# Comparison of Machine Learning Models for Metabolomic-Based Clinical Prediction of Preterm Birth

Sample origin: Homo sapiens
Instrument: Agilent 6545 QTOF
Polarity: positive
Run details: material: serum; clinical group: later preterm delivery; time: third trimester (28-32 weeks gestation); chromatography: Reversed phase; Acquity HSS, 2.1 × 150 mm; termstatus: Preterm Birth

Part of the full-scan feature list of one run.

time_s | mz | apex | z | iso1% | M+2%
352 | 375.234 | 2.8e3 | 1 | 17 | -
352 | 219.098 | 2.3e3 | - | - | -
352 | 241.104 | 6.9e2 | - | - | -
352 | 203.104 | 6.2e2 | - | - | -
352 | 227.125 | 5.0e2 | - | - | -
352 | 581.349 | 2.4e3 | 1 | 23 | -
352 | 237.109 | 1.6e3 | 1 | 22 | -
352 | 351.134 | 1.3e3 | - | - | -
352 | 253.104 | 8.1e2 | - | - | -
352 | 295.114 | 7.9e2 | - | - | -
353 | 267.120 | 1.3e3 | - | - | -
353 | 203.066 | 1.3e3 | - | - | -
353 | 329.192 | 1.1e3 | - | - | -
353 | 194.088 | 5.4e2 | - | - | -
353 | 141.091 | 5.4e2 | - | - | -
354 | 283.151 | 1.6e3 | 1 | 20 | -
354 | 367.134 | 6.1e2 | - | - | -
354 | 259.151 | 1.5e3 | - | - | -
354 | 430.330 | 9.0e2 | - | - | -
355 | 265.103 | 1.1e3 | - | - | -
355 | 305.134 | 9.4e2 | - | - | -
356 | 285.130 | 6.3e2 | - | - | -
356 | 229.141 | 3.3e3 | - | - | -
356 | 355.125 | 1.2e3 | - | - | -
356 | 299.144 | 7.7e2 | - | - | -
356 | 551.301 | 7.1e2 | - | - | -
356 | 222.146 | 5.8e2 | - | - | -
357 | 211.095 | 9.2e2 | - | - | -
357 | 260.101 | 7.1e2 | - | - | -
357 | 148.076 | 5.1e2 | - | - | -
357 | 285.166 | 3.1e3 | 1 | 16 | -
357 | 625.374 | 1.5e3 | 1 | 31 | -
357 | 464.189 | 1.0e3 | - | - | -
357 | 105.033 | 8.6e2 | - | - | -
357 | 251.161 | 7.1e2 | - | - | -
358 | 149.059 | 2.0e3 | - | - | -
358 | 279.155 | 8.2e2 | - | - | -
358 | 152.016 | 8.6e2 | - | - | -
358 | 327.176 | 8.4e2 | - | - | -
359 | 289.140 | 1.2e3 | - | - | -
359 | 353.155 | 5.8e2 | - | - | -
359 | 157.122 | 7.8e2 | - | - | -
359 | 139.111 | 1.5e3 | - | - | -
360 | 195.098 | 2.9e3 | 1 | 16 | -
360 | 217.081 | 6.5e2 | - | - | -
360 | 333.143 | 2.4e3 | 1 | 18 | -
360 | 343.171 | 7.6e2 | - | - | -
360 | 346.195 | 7.2e2 | - | - | -
360 | 669.401 | 6.9e2 | - | - | -
360 | 209.078 | 6.7e2 | - | - | -
360 | 243.156 | 2.6e3 | 1 | 13 | -
360 | 144.138 | 1.2e3 | - | - | -
360 | 262.141 | 6.6e2 | - | - | -
362 | 295.150 | 1.9e3 | - | - | -
362 | 283.114 | 6.9e2 | - | - | -
362 | 188.104 | 5.2e2 | - | - | -
363 | 149.023 | 1.1e3 | - | - | -
363 | 271.150 | 3.1e3 | 1 | 14 | -
364 | 295.188 | 8.6e2 | - | - | -
364 | 142.122 | 8.3e2 | - | - | -
364 | 181.122 | 8.4e2 | - | - | -
364 | 177.148 | 5.7e2 | - | - | -
365 | 247.129 | 1.4e3 | - | - | -
365 | 261.108 | 1.2e3 | - | - | -
365 | 352.172 | 7.6e2 | - | - | -
365 | 167.106 | 6.5e2 | - | - | -
365 | 259.093 | 5.9e2 | - | - | -
365 | 111.080 | 1.4e3 | - | - | -
365 | 296.184 | 5.1e2 | - | - | -
365 | 247.153 | 1.6e3 | - | - | -
365 | 341.155 | 8.1e2 | - | - | -
365 | 313.161 | 7.2e2 | - | - | -
366 | 163.567 | 2.0e3 | - | - | -
366 | 235.130 | 2.0e3 | - | - | -
366 | 291.117 | 1.8e3 | - | - | -
366 | 143.054 | 1.0e3 | - | - | -
366 | 285.100 | 8.5e2 | - | - | -
366 | 387.197 | 6.8e2 | - | - | -
366 | 317.192 | 9.5e2 | - | - | -
366 | 368.208 | 7.3e2 | - | - | -
366 | 369.150 | 6.6e2 | - | - | -
366 | 257.135 | 6.2e2 | - | - | -
367 | 508.315 | 1.0e3 | - | - | -
367 | 315.155 | 1.5e3 | 1 | 21 | -
367 | 147.043 | 5.4e2 | - | - | -
368 | 239.088 | 2.3e3 | - | - | -
368 | 172.133 | 7.4e2 | - | - | -
368 | 390.221 | 7.3e2 | - | - | -
368 | 287.146 | 5.6e2 | - | - | -
368 | 178.086 | 5.2e2 | - | - | -
368 | 255.120 | 1.1e3 | - | - | -
368 | 192.100 | 9.9e2 | - | - | -
368 | 433.239 | 5.7e2 | - | - | -
368 | 231.060 | 5.4e2 | - | - | -
369 | 339.176 | 8.9e2 | - | - | -
369 | 247.092 | 6.5e2 | - | - | -
369 | 141.554 | 1.2e3 | - | - | -
370 | 287.182 | 1.2e3 | - | - | -
370 | 185.117 | 1.1e3 | - | - | -
370 | 164.107 | 8.1e2 | - | - | -
370 | 431.223 | 5.3e2 | - | - | -
370 | 158.002 | 5.5e2 | - | - | -
371 | 552.341 | 8.9e2 | - | - | -
371 | 234.986 | 5.2e2 | - | - | -
371 | 208.095 | 5.1e2 | - | - | -
372 | 134.546 | 1.2e3 | - | - | -
372 | 309.166 | 8.7e2 | - | - | -
372 | 227.059 | 8.1e2 | - | - | -
372 | 171.101 | 7.1e2 | - | - | -
372 | 147.080 | 6.3e2 | - | - | -
372 | 412.233 | 5.6e2 | - | - | -
372 | 233.075 | 1.4e3 | - | - | -
372 | 232.989 | 9.9e2 | - | - | -
372 | 254.971 | 9.0e2 | - | - | -
372 | 211.093 | 2.9e3 | - | - | -
373 | 265.140 | 3.3e3 | - | - | -
373 | 125.096 | 5.6e2 | - | - | -
373 | 325.160 | 7.2e2 | - | - | -
374 | 361.217 | 6.3e2 | - | - | -
374 | 312.177 | 5.6e2 | - | - | -
374 | 238.109 | 6.5e2 | - | - | -
374 | 236.128 | 1.2e3 | - | - | -
374 | 302.231 | 9.7e2 | - | - | -
374 | 477.265 | 6.4e2 | - | - | -
375 | 595.364 | 3.3e3 | - | - | -
375 | 241.140 | 8.1e2 | - | - | -
375 | 235.094 | 5.2e2 | - | - | -
375 | 305.134 | 1.6e3 | - | - | -
376 | 237.109 | 3.0e3 | - | - | -
376 | 231.098 | 5.3e2 | - | - | -
376 | 341.192 | 1.1e3 | - | - | -
376 | 596.367 | 8.2e2 | - | - | -
376 | 521.291 | 6.9e2 | - | - | -
377 | 180.048 | 1.9e3 | - | - | -
377 | 233.114 | 1.6e3 | - | - | -
377 | 205.131 | 8.1e2 | - | - | -
377 | 640.393 | 6.5e2 | - | - | -
378 | 144.138 | 3.2e3 | 1 | 11 | -
378 | 205.083 | 2.7e3 | - | - | -
378 | 355.171 | 9.7e2 | - | - | -
378 | 227.126 | 6.4e2 | - | - | -
379 | 267.120 | 3.9e3 | 1 | 13 | -
379 | 639.390 | 2.2e3 | - | - | -
379 | 241.104 | 7.1e2 | - | - | -
379 | 264.156 | 6.0e2 | - | - | -
379 | 303.119 | 3.1e3 | 1 | 17 | -
379 | 105.033 | 1.4e3 | - | - | -
379 | 179.104 | 5.5e2 | - | - | -
379 | 275.124 | 5.3e2 | - | - | -
379 | 255.120 | 3.6e3 | 1 | 12 | -
379 | 242.175 | 1.6e3 | - | - | -
380 | 291.119 | 1.4e3 | - | - | -
380 | 223.093 | 1.7e3 | - | - | -
380 | 247.093 | 1.1e3 | - | - | -
380 | 285.166 | 8.7e2 | - | - | -
380 | 149.059 | 7.8e2 | - | - | -
380 | 133.065 | 6.1e2 | - | - | -
380 | 341.155 | 1.5e3 | - | - | -
380 | 499.249 | 1.5e3 | 1 | 24 | -
380 | 683.416 | 1.3e3 | - | - | -
380 | 565.317 | 6.4e2 | - | - | -
380 | 303.082 | 5.2e2 | - | - | -
380 | 127.112 | 5.1e2 | - | - | -
381 | 247.129 | 1.2e3 | - | - | -
381 | 126.548 | 5.6e2 | - | - | -
381 | 261.109 | 2.6e3 | 1 | 12 | -
381 | 363.215 | 2.1e3 | 1 | 28 | -
381 | 339.176 | 1.3e3 | - | - | -
381 | 353.203 | 1.2e3 | 2 | 33 | -
381 | 326.981 | 6.3e2 | - | - | -
383 | 279.155 | 9.7e2 | - | - | -
383 | 323.145 | 8.1e2 | - | - | -
383 | 223.149 | 5.2e2 | - | - | -
383 | 212.164 | 5.9e2 | - | - | -
383 | 292.189 | 5.2e2 | - | - | -
383 | 252.156 | 3.9e3 | 1 | 13 | -
384 | 222.146 | 3.2e3 | - | - | -
384 | 299.145 | 1.8e3 | - | - | -
384 | 375.216 | 1.4e3 | 2 | 36 | -
384 | 727.442 | 6.9e2 | - | - | -
384 | 609.343 | 5.3e2 | - | - | -
384 | 235.094 | 1.6e3 | - | - | -
384 | 189.078 | 6.0e2 | - | - | -
384 | 135.033 | 1.3e3 | - | - | -
384 | 228.033 | 9.4e2 | - | - | -
385 | 114.520 | 1.1e3 | - | - | -
385 | 234.050 | 1.0e3 | - | - | -
386 | 285.129 | 8.0e2 | - | - | -
386 | 91.054 | 5.1e2 | - | - | -
386 | 252.122 | 2.3e3 | - | - | -
386 | 397.229 | 1.3e3 | - | - | -
387 | 134.097 | 3.1e3 | - | - | -
387 | 122.096 | 1.8e3 | - | - | -
387 | 293.135 | 1.7e3 | 1 | 19 | -
387 | 389.249 | 1.7e3 | 1 | 17 | -
387 | 243.156 | 2.5e3 | 1 | 14 | -
387 | 369.150 | 1.4e3 | - | - | -
387 | 105.033 | 7.5e2 | - | - | -
387 | 123.044 | 5.4e2 | - | - | -
388 | 329.156 | 7.1e2 | - | - | -
388 | 397.731 | 5.5e2 | - | - | -
388 | 195.099 | 1.0e3 | - | - | -
388 | 341.192 | 5.9e2 | - | - | -
388 | 433.276 | 1.4e3 | - | - | -
389 | 419.242 | 9.1e2 | 2 | 50 | -
389 | 133.101 | 6.7e2 | - | - | -
389 | 169.122 | 6.0e2 | - | - | -
389 | 192.107 | 2.3e3 | - | - | -
389 | 246.242 | 1.9e3 | - | - | -
389 | 340.208 | 1.3e3 | - | - | -
389 | 265.103 | 6.0e2 | - | - | -
389 | 241.104 | 8.5e2 | - | - | -
389 | 124.551 | 7.5e2 | - | - | -
390 | 367.135 | 3.0e3 | 1 | 15 | -
390 | 104.038 | 8.0e2 | - | - | -
390 | 250.141 | 7.1e2 | - | - | -
390 | 151.111 | 9.0e2 | - | - | -
391 | 339.176 | 3.8e3 | 1 | 15 | -
391 | 477.301 | 2.3e3 | 1 | 24 | -
391 | 216.195 | 1.0e3 | - | - | -
391 | 214.143 | 7.4e2 | - | - | -
392 | 302.031 | 6.2e2 | - | - | -
392 | 463.268 | 6.8e2 | - | - | -
392 | 219.174 | 1.2e3 | - | - | -
393 | 107.085 | 6.6e2 | - | - | -
393 | 237.145 | 2.5e3 | 1 | 15 | -
393 | 441.255 | 8.3e2 | - | - | -
393 | 522.330 | 7.9e2 | - | - | -
393 | 157.122 | 5.8e2 | - | - | -
393 | 280.188 | 9.8e2 | - | - | -
394 | 219.097 | 6.4e2 | - | - | -
394 | 235.093 | 5.3e2 | - | - | -
395 | 178.099 | 1.4e3 | - | - | -
395 | 521.327 | 3.0e3 | - | - | -
395 | 121.088 | 2.8e3 | - | - | -
395 | 291.119 | 1.2e3 | - | - | -
395 | 205.122 | 7.9e2 | - | - | -
395 | 277.176 | 5.8e2 | - | - | -
396 | 122.096 | 1.4e3 | - | - | -
396 | 565.354 | 3.5e3 | - | - | -
396 | 295.151 | 3.0e3 | 1 | 13 | -
396 | 267.120 | 2.4e3 | - | - | -
396 | 263.124 | 1.7e3 | - | - | -
397 | 261.169 | 2.2e3 | 1 | 15 | -
397 | 285.165 | 8.0e2 | - | - | -
397 | 485.281 | 5.3e2 | - | - | -
397 | 243.158 | 2.0e3 | - | - | -
397 | 170.575 | 1.8e3 | - | - | -
397 | 171.138 | 7.9e2 | - | - | -
397 | 566.357 | 7.8e2 | - | - | -
397 | 150.062 | 6.1e2 | - | - | -
398 | 305.134 | 2.1e3 | 1 | 16 | -
398 | 287.181 | 1.0e3 | - | - | -
398 | 331.208 | 1.5e3 | - | - | -
399 | 214.143 | 1.1e3 | - | - | -
399 | 609.380 | 3.2e3 | 1 | 23 | -
400 | 269.114 | 5.5e2 | - | - | -
401 | 241.176 | 7.8e2 | - | - | -
401 | 653.406 | 2.7e3 | 1 | 28 | -
401 | 231.098 | 9.4e2 | - | - | -
402 | 331.150 | 1.2e3 | 1 | 22 | -
402 | 311.145 | 8.7e2 | - | - | -
402 | 135.080 | 6.9e2 | - | - | -
402 | 313.161 | 2.2e3 | 1 | 22 | -
403 | 192.135 | 5.2e2 | - | - | -
403 | 375.233 | 1.7e3 | - | - | -
403 | 321.166 | 6.2e2 | - | - | -
403 | 271.114 | 1.9e3 | - | - | -
404 | 697.432 | 1.5e3 | - | - | -
404 | 360.712 | 5.6e2 | - | - | -
404 | 101.950 | 1.3e3 | - | - | -
404 | 228.232 | 6.7e2 | - | - | -
405 | 327.176 | 2.3e3 | - | - | -
405 | 382.223 | 1.8e3 | 2 | 44 | -
405 | 207.098 | 1.7e3 | - | - | -
405 | 128.951 | 1.2e3 | - | - | -
405 | 579.333 | 5.0e2 | - | - | -
405 | 360.210 | 1.5e3 | - | - | -
405 | 238.142 | 5.5e2 | - | - | -
406 | 406.218 | 8.6e2 | - | - | -
406 | 247.130 | 1.3e3 | - | - | -
406 | 269.171 | 1.0e3 | - | - | -
406 | 208.133 | 9.6e2 | - | - | -
406 | 301.161 | 6.3e2 | - | - | -
406 | 148.562 | 7.6e2 | - | - | -
407 | 237.145 | 2.2e3 | - | - | -
407 | 419.259 | 9.8e2 | - | - | -
407 | 329.192 | 8.7e2 | - | - | -
407 | 404.237 | 1.7e3 | 1 | 20 | -
407 | 323.182 | 1.5e3 | - | - | -
407 | 741.458 | 8.0e2 | - | - | -
407 | 199.132 | 5.8e2 | - | - | -
407 | 227.125 | 8.3e2 | - | - | -
408 | 261.108 | 1.3e3 | - | - | -
408 | 334.236 | 9.6e2 | 1 | 30 | -
408 | 158.153 | 8.9e2 | - | - | -
408 | 123.080 | 6.6e2 | - | - | -
408 | 112.059 | 5.8e2 | - | - | -
408 | 426.751 | 7.2e2 | - | - | -
409 | 281.135 | 1.4e3 | - | - | -
409 | 404.738 | 7.2e2 | - | - | -
409 | 200.104 | 5.9e2 | - | - | -
409 | 183.101 | 8.9e2 | - | - | -
409 | 142.122 | 6.5e2 | - | - | -
409 | 178.122 | 7.7e2 | - | - | -
410 | 249.145 | 2.3e3 | 1 | 19 | -
410 | 277.104 | 2.1e3 | 1 | 13 | -
410 | 345.187 | 7.8e2 | - | - | -
410 | 210.146 | 6.1e2 | - | - | -
410 | 244.226 | 1.3e3 | - | - | -
410 | 126.549 | 1.1e3 | - | - | -
410 | 217.081 | 1.0e3 | - | - | -
410 | 155.106 | 8.0e2 | - | - | -
410 | 231.098 | 5.2e2 | - | - | -
410 | 426.250 | 1.6e3 | - | - | -
411 | 205.119 | 1.2e3 | - | - | -
411 | 585.269 | 7.1e2 | 1 | 40 | -
411 | 177.007 | 5.3e2 | - | - | -
411 | 448.263 | 1.3e3 | - | - | -
411 | 292.189 | 9.7e2 | - | - | -
411 | 271.189 | 9.2e2 | - | - | -
411 | 281.098 | 7.1e2 | - | - | -
411 | 211.596 | 6.3e2 | - | - | -
411 | 164.077 | 1.0e3 | - | - | -
411 | 177.088 | 8.1e2 | - | - | -
411 | 289.200 | 5.9e2 | - | - | -
411 | 470.778 | 5.3e2 | - | - | -
412 | 219.174 | 9.5e2 | - | - | -
412 | 448.764 | 6.1e2 | - | - | -
413 | 327.177 | 2.8e3 | 1 | 18 | -
413 | 277.140 | 1.6e3 | - | - | -
413 | 470.276 | 1.1e3 | - | - | -
413 | 389.213 | 7.7e2 | - | - | -
413 | 315.177 | 5.4e2 | - | - | -
414 | 514.302 | 5.6e2 | - | - | -
414 | 264.158 | 1.1e3 | - | - | -
414 | 337.124 | 1.8e3 | 1 | 27 | -
415 | 492.289 | 9.5e2 | - | - | -
415 | 323.146 | 6.8e2 | - | - | -
415 | 349.161 | 6.8e2 | - | - | -
415 | 263.161 | 1.5e3 | - | - | -
415 | 238.145 | 1.5e3 | - | - | -
415 | 195.137 | 1.3e3 | - | - | -
415 | 301.198 | 1.3e3 | - | - | -
415 | 271.151 | 1.0e3 | - | - | -
415 | 262.140 | 9.0e2 | - | - | -
415 | 293.171 | 8.9e2 | - | - | -
415 | 473.234 | 7.4e2 | - | - | -
415 | 230.175 | 7.0e2 | - | - | -
415 | 275.124 | 5.3e2 | - | - | -
415 | 202.120 | 7.1e2 | - | - | -
415 | 332.068 | 6.9e2 | - | - | -
415 | 355.171 | 6.5e2 | - | - | -
415 | 295.069 | 5.2e2 | - | - | -
415 | 304.069 | 5.0e2 | - | - | -
416 | 157.122 | 3.7e3 | 1 | 10 | -
416 | 203.127 | 2.8e3 | 1 | 13 | -
416 | 153.091 | 2.1e3 | - | - | -
416 | 282.101 | 1.9e3 | - | - | -
416 | 287.080 | 1.6e3 | - | - | -
416 | 302.044 | 1.5e3 | - | - | -
416 | 107.086 | 1.5e3 | - | - | -
416 | 298.073 | 1.0e3 | - | - | -
416 | 162.068 | 7.8e2 | - | - | -
416 | 91.054 | 7.0e2 | - | - | -
416 | 459.164 | 6.9e2 | - | - | -
416 | 471.193 | 1.8e3 | 1 | 21 | -
416 | 465.176 | 1.2e3 | - | - | -
416 | 458.159 | 1.2e3 | - | - | -
416 | 309.062 | 7.3e2 | - | - | -
416 | 645.314 | 6.0e2 | - | - | -
416 | 132.549 | 3.2e3 | - | - | -
416 | 142.056 | 2.0e3 | - | - | -
416 | 112.036 | 1.4e3 | - | - | -
416 | 490.274 | 8.4e2 | - | - | -
416 | 167.065 | 7.5e2 | - | - | -
416 | 310.086 | 7.2e2 | - | - | -
416 | 97.101 | 7.1e2 | - | - | -
416 | 427.224 | 5.8e2 | - | - | -
416 | 149.540 | 5.7e2 | - | - | -
416 | 274.049 | 5.3e2 | - | - | -
417 | 135.080 | 2.5e3 | - | - | -
417 | 198.185 | 8.3e2 | - | - | -
417 | 288.154 | 8.1e2 | - | - | -
417 | 209.117 | 3.7e3 | 1 | 12 | -
417 | 223.094 | 1.2e3 | - | - | -
417 | 439.192 | 6.7e2 | - | - | -
417 | 433.240 | 6.6e2 | - | - | -
417 | 339.176 | 1.3e3 | - | - | -
418 | 241.119 | 1.9e3 | 1 | 20 | -
418 | 326.051 | 7.8e2 | - | - | -
418 | 251.161 | 2.6e3 | 1 | 18 | -
418 | 423.197 | 1.6e3 | 1 | 23 | -
418 | 158.153 | 9.0e2 | - | - | -
418 | 293.099 | 5.1e2 | - | - | -
419 | 163.038 | 1.4e3 | - | - | -
419 | 355.208 | 1.4e3 | 1 | 20 | -
419 | 268.965 | 6.2e2 | - | - | -
419 | 331.207 | 5.9e2 | - | - | -
419 | 217.046 | 1.2e3 | - | - | -
